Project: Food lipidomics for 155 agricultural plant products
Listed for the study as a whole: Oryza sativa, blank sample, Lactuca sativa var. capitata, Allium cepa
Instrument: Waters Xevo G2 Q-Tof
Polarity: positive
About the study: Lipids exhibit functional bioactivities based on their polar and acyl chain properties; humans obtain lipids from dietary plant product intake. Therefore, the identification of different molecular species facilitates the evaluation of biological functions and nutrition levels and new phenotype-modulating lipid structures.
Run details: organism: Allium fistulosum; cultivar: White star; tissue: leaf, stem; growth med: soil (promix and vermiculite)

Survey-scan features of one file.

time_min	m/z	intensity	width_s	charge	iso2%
8.98	881.6142	6.8e2	7	1	-
8.98	257.2311	4.6e2	4	-	-
8.98	839.7863	3.7e2	6	-	-
8.98	716.5072	3.6e2	3	-	-
8.98	784.5106	3.2e2	5	-	-
8.99	396.3601	1.1e3	4	-	-
8.99	562.5472	7.1e2	6	-	-
8.99	339.3101	4.1e2	5	-	-
8.99	783.4967	4.0e2	4	-	-
8.99	668.6152	3.3e2	3	-	-
8.99	245.2288	3.0e2	6	-	-
9.01	941.8339	9.5e2	5	1	-
9.01	285.2598	6.8e2	5	-	-
9.01	795.7014	6.2e2	6	-	-
9.01	327.3030	4.8e2	7	-	-
9.01	833.7961	3.7e2	3	-	-
9.01	783.5696	3.0e2	5	-	-
9.01	241.2063	3.0e2	6	-	-
9.02	1033.8130	1.1e3	5	-	-
9.02	563.5386	4.8e2	5	-	-
9.02	721.6562	3.6e2	4	-	-
9.02	715.4979	3.0e2	4	-	-
9.03	299.2752	5.2e2	4	-	-
9.03	733.6692	3.2e2	3	-	-
9.03	940.8236	1.4e3	4	-	-
9.03	994.8596	9.0e2	7	-	-
9.03	358.3669	6.7e2	4	-	-
9.03	864.7942	6.6e2	5	-	-
9.03	720.6596	4.7e2	1	-	-
9.03	990.8375	3.0e2	4	-	-
9.04	203.1817	6.9e2	7	-	-
9.04	191.1787	5.3e2	3	-	-
9.04	796.6958	4.9e2	2	-	-
9.04	881.5967	4.6e2	2	-	-
9.04	747.6773	3.9e2	6	-	-
9.04	892.8413	3.7e2	2	-	-
9.05	1032.8156	1.0e3	6	-	-
9.05	716.5161	3.7e2	4	-	-
9.05	712.4975	3.3e2	5	-	-
9.05	736.7592	2.8e2	4	-	-
